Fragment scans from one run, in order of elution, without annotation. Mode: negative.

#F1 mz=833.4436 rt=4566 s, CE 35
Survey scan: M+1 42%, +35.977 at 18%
strong (>30%): 260.2905 321.2150 322.2482 816.4478
medium (5-30%): 261.2644 303.3355 304.1436 540.2946 541.3577 584.2858 815.5588
weak (<5%): 539.4348 583.3590 602.1815

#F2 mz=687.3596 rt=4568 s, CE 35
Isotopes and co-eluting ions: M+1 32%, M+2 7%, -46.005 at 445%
strong (>30%): 280.3287 491.4856 605.4511 623.1988
medium (5-30%): 256.1396 271.1745 279.1553 434.9393 485.2588 629.4017 641.2677 643.1987 669.4022 672.6960

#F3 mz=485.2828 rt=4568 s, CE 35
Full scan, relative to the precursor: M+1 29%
strong (>30%): 280.1566 421.3553 429.2708 469.2973 470.2976
medium (5-30%): 281.1899 413.2862 422.3553 427.4984 428.2621 430.3836 455.2286 471.3598
weak (<5%): 339.2422

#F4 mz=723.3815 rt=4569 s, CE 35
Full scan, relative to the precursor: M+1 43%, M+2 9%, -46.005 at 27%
strong (>30%): 677.2419
medium (5-30%): 397.1888 676.6326 678.8737
weak (<5%): 651.1392 703.8563

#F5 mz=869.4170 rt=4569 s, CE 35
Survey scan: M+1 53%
strong (>30%): 749.1863 765.3161 807.4847 823.1149 825.1884
medium (5-30%): 495.2593 499.1922 539.4055 725.0438 731.2377 735.5831 753.1653 809.2812 850.9576

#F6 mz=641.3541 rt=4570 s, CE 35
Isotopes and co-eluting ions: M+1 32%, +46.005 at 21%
strong (>30%): 623.3339
weak (<5%): 211.1816 447.1536

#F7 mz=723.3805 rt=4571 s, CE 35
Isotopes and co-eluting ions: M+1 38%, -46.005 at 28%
strong (>30%): 677.1101
medium (5-30%): 397.1785 676.4193
weak (<5%): 415.2443 679.1907 705.4542

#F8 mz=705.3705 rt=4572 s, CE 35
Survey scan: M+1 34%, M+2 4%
strong (>30%): 255.2940 326.1431 375.2687 445.4107 624.7236 638.2716 659.2730 661.0713 668.9927 673.3001 685.1028 686.2155 687.6229 696.1716

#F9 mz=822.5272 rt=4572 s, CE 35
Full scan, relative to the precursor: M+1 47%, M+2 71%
strong (>30%): 762.3824
weak (<5%): 761.7569 776.0890 804.4293

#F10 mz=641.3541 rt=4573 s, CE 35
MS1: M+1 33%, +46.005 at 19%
strong (>30%): 623.3525
weak (<5%): 211.2046 387.4568

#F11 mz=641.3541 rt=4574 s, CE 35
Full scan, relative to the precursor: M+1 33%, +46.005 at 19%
strong (>30%): 624.3951
weak (<5%): 211.1501

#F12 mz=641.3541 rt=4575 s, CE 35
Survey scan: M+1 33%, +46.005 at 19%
strong (>30%): 625.3051
weak (<5%): 389.4081 625.9452

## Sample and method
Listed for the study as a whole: Petroselinum crispum, blank sample
Mass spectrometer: LTQ-FT (Thermo Fisher Scientific)
Sample: cultivar: Paramount; treatment: greenhouse grown, 34S labeled; tissue: shoot; organism: Petroselinum crispum
Title: LC-MS analysis of parsley
